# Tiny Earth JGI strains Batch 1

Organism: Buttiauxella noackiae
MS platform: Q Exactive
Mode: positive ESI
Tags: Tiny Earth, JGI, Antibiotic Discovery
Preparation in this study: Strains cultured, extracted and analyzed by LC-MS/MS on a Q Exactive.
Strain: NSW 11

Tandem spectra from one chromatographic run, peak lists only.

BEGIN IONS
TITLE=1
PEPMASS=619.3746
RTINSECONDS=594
70.067 999
71.070 46
72.083 100
84.047 48
84.083 36
86.099 138
98.062 40
101.073 35
110.074 49
115.089 36
116.073 33
120.083 115
136.078 43
155.085 39
183.153 52
215.143 46
217.138 48
226.123 44
227.107 34
229.159 97
230.118 47
344.187 40
END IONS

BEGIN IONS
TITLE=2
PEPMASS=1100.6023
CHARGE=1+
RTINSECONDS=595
86.099 180
120.084 238
127.089 187
136.079 139
155.085 534
183.153 426
211.149 101
217.138 168
226.123 139
229.159 999
230.118 272
230.163 114
233.133 108
245.133 128
252.139 141
337.230 305
365.226 191
428.223 171
530.308 250
594.336 180
852.499 124
1001.528 98
END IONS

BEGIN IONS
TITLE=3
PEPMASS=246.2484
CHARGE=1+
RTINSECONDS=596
70.067 362
72.083 93
86.099 80
116.073 83
118.089 34
120.083 81
127.089 32
155.085 43
200.143 33
215.143 67
229.159 999
230.118 120
230.162 119
END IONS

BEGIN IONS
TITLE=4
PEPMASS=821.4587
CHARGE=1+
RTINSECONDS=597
70.067 999
71.071 44
72.083 61
86.099 97
115.089 44
120.083 108
136.079 39
155.085 99
169.137 55
183.153 81
199.112 89
215.143 86
217.138 113
226.123 66
227.107 118
229.159 252
230.118 40
244.134 39
245.133 62
337.230 44
344.188 147
530.307 67
END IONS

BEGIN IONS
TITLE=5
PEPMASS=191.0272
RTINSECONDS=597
70.067 999
71.070 42
72.083 342
86.099 257
93.039 28
98.978 377
102.057 50
106.052 32
110.074 25
116.073 380
116.988 76
118.089 219
120.083 125
127.089 24
129.105 25
132.961 44
136.078 40
143.121 55
147.079 24
149.026 30
155.084 45
171.116 47
END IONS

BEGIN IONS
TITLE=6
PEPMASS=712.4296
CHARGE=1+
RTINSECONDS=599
70.067 999
71.070 45
72.083 93
84.047 62
86.099 92
98.062 45
101.073 60
104.055 39
110.074 87
115.089 53
120.083 148
155.084 47
183.153 56
199.112 48
215.143 43
217.138 76
226.123 70
227.107 75
229.159 133
244.133 44
245.133 42
344.187 75
END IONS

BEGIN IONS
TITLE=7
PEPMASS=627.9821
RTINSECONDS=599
70.067 999
71.070 44
72.083 113
84.047 46
86.099 105
98.062 36
101.073 41
110.074 56
115.089 39
116.073 33
120.083 117
136.078 39
155.085 35
183.153 45
215.143 32
217.138 59
226.123 39
227.107 50
229.159 82
230.118 36
245.133 31
344.187 67
END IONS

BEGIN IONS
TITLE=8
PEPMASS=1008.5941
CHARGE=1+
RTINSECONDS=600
70.067 999
86.099 127
120.084 200
127.090 101
136.079 97
155.085 332
183.153 291
217.138 133
226.123 181
229.159 749
230.118 223
230.163 90
233.133 99
245.133 108
252.139 113
261.129 85
337.230 280
365.226 170
428.223 115
530.308 177
594.336 115
1001.528 77
END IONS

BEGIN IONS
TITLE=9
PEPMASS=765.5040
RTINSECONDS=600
56.051 31
70.067 999
71.071 44
72.083 84
84.047 59
86.099 79
98.063 36
101.073 55
104.055 31
110.074 68
115.089 53
120.084 130
155.085 47
183.153 48
199.112 55
215.143 47
217.138 67
226.123 60
227.107 76
229.159 103
245.133 34
344.188 91
END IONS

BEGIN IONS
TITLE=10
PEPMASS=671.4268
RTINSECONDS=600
56.051 36
70.067 999
71.071 46
72.083 105
84.047 56
86.099 106
98.062 37
101.073 57
104.055 42
110.074 74
115.089 54
120.083 143
155.085 39
183.153 49
215.143 39
217.138 58
226.123 57
227.107 54
229.159 94
244.134 35
344.187 70
428.221 35
END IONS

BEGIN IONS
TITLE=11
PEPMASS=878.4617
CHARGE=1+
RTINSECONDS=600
70.067 999
72.083 59
86.099 137
101.074 75
115.089 69
120.084 160
127.090 72
136.079 92
155.085 209
169.137 106
183.153 167
215.144 89
217.138 82
226.123 144
229.160 299
230.118 100
233.133 72
245.134 60
261.129 58
337.230 111
365.226 68
530.308 69
END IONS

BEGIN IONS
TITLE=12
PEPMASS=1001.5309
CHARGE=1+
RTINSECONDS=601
70.067 999
86.099 130
101.074 95
120.084 183
127.090 83
136.079 100
155.085 300
183.153 281
217.138 126
226.124 201
229.160 502
230.119 212
233.133 97
245.134 90
252.140 112
261.129 88
337.230 241
365.226 132
428.223 104
530.309 152
594.337 111
1001.528 91
END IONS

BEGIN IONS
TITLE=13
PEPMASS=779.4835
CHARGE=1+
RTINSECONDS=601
70.067 999
71.071 45
72.083 82
84.047 61
86.099 85
98.062 39
101.073 67
110.074 79
115.089 64
120.083 137
155.085 57
169.137 47
183.153 68
199.112 67
215.143 64
217.138 81
226.123 92
227.107 88
229.159 112
244.134 33
245.133 45
344.188 107
END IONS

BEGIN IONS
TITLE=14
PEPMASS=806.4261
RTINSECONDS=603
70.067 999
71.071 46
72.083 69
84.047 43
86.099 94
101.073 54
110.074 38
115.089 52
120.083 104
155.085 63
169.137 58
183.153 68
199.112 87
215.143 76
217.138 106
226.123 88
227.107 116
229.123 37
229.159 83
230.118 40
245.133 54
344.188 133
END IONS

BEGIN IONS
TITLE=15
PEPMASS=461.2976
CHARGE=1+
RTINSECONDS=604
70.067 999
71.070 44
72.083 124
84.047 30
86.099 107
110.074 34
116.073 74
120.083 127
127.089 93
136.078 43
155.085 132
183.153 43
215.143 38
217.138 47
226.123 32
229.159 619
230.118 175
230.162 72
244.134 28
245.133 37
302.155 33
344.187 49
END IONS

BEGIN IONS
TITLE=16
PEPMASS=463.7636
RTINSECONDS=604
70.067 999
71.070 44
72.083 126
84.047 34
86.099 101
101.073 23
110.074 38
116.073 67
120.083 111
127.089 72
136.078 40
155.084 77
183.153 36
215.143 30
217.138 41
226.123 28
229.159 293
230.118 143
230.162 32
244.133 24
245.133 29
344.187 36
END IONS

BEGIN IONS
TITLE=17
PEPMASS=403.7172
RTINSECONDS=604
70.067 999
71.070 44
72.083 158
84.047 37
84.083 23
86.099 87
110.074 23
116.073 47
120.083 107
127.089 73
136.078 26
155.084 33
217.137 30
229.158 385
230.117 88
230.162 37
END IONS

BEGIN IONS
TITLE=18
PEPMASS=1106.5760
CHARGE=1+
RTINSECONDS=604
86.099 326
101.074 289
115.089 233
120.084 508
127.090 182
136.079 377
155.085 998
183.153 999
217.138 397
226.124 608
229.160 775
230.118 792
233.133 329
240.176 190
245.133 323
252.140 409
261.129 261
337.230 870
365.226 508
428.223 287
594.337 427
1001.528 219
END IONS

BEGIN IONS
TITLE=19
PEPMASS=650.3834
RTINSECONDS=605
70.067 999
71.070 46
72.083 109
84.047 49
86.099 99
98.062 43
101.073 46
110.074 63
115.089 41
120.083 135
169.137 40
183.153 50
199.112 37
215.143 43
217.138 81
226.123 53
227.107 73
229.159 68
230.118 34
244.134 42
245.133 48
344.187 87
END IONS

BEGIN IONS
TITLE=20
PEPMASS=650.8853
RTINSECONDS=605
70.067 999
71.070 46
72.083 110
84.047 51
86.099 103
98.062 44
101.073 47
110.074 67
115.089 46
120.083 143
169.137 38
183.153 48
199.112 39
215.143 47
217.138 84
226.123 55
227.107 79
229.159 74
230.118 38
244.134 47
245.133 50
344.187 96
END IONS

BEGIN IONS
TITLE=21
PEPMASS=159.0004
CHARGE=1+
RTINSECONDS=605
56.967 34
70.067 815
71.071 35
72.083 435
86.099 182
93.039 51
98.978 999
101.011 46
102.057 72
104.055 35
116.073 533
116.988 245
118.089 400
119.021 34
120.083 88
132.105 32
132.961 76
134.999 32
136.078 49
143.121 88
149.026 65
159.000 77
END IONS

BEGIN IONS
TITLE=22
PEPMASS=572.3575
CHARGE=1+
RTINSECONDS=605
70.067 999
71.070 45
72.083 95
84.047 29
86.099 85
110.074 32
115.089 29
116.073 45
120.083 114
127.089 78
136.078 48
155.085 88
183.153 49
215.143 38
217.138 67
226.123 35
227.107 54
229.159 153
230.118 86
244.134 32
245.133 45
344.187 84
END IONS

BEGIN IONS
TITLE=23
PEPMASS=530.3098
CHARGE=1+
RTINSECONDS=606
70.067 999
72.083 100
86.099 97
110.074 54
116.074 72
120.084 136
127.090 76
136.079 66
155.085 131
183.153 74
215.144 61
217.138 106
226.124 49
227.108 86
229.160 398
230.119 219
230.163 46
244.135 54
245.134 89
341.189 41
344.189 199
428.223 65
END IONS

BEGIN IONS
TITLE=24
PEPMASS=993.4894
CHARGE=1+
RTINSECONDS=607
70.067 999
86.099 104
115.089 62
120.084 219
136.079 158
155.085 363
183.153 390
211.148 70
217.138 149
226.123 104
229.159 142
230.118 316
233.133 153
240.176 72
245.133 111
252.139 160
261.129 126
337.230 343
338.233 63
365.225 186
428.222 92
594.336 128
END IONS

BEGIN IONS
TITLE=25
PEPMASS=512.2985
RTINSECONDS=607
70.067 999
71.070 45
72.083 95
84.047 32
86.099 84
98.062 22
110.074 47
116.073 45
120.083 88
127.089 33
136.078 41
155.085 38
183.153 36
215.143 23
217.138 49
227.107 32
229.159 107
230.118 106
245.133 24
344.186 37
END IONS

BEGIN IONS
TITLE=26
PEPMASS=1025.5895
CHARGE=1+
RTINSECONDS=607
86.099 240
115.089 144
120.084 521
127.089 135
136.079 367
155.085 924
183.153 999
211.149 145
217.138 329
226.123 225
229.159 221
230.118 728
233.133 333
240.175 185
245.133 236
252.139 374
261.129 244
337.230 709
365.226 366
594.336 255
1001.526 358
1002.529 200
END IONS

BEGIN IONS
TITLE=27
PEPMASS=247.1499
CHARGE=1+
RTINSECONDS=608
70.067 999
71.071 43
72.083 433
86.099 143
102.057 57
110.074 44
116.073 258
118.089 182
120.083 132
136.078 51
143.121 64
171.116 43
213.091 42
217.138 53
227.107 49
229.159 250
230.118 722
231.122 63
243.092 59
244.134 42
245.118 68
245.133 49
END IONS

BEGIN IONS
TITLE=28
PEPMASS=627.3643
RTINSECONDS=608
70.067 999
71.070 45
72.083 109
84.047 39
86.099 79
98.062 34
110.074 43
115.089 31
116.073 28
120.083 109
136.078 39
169.137 30
183.153 42
199.112 44
215.143 35
217.138 89
226.123 28
227.107 94
229.159 43
230.118 39
245.133 44
344.187 112
END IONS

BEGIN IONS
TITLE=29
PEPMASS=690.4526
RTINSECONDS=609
70.067 999
71.071 42
72.083 86
86.099 77
101.074 44
110.074 60
115.090 47
120.084 137
155.085 41
183.153 61
199.112 87
215.144 63
217.138 141
226.124 54
227.108 168
229.160 64
230.118 42
244.135 48
245.134 88
344.189 241
345.192 41
588.313 64
END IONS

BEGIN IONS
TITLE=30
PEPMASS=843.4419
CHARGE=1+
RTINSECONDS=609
70.067 999
71.070 44
72.083 51
86.099 52
115.089 35
120.083 108
136.078 54
155.084 96
169.137 40
183.153 90
199.112 104
215.143 44
217.138 118
227.107 132
229.122 45
230.117 41
233.133 36
245.133 60
261.128 28
337.229 51
344.187 163
365.224 30
END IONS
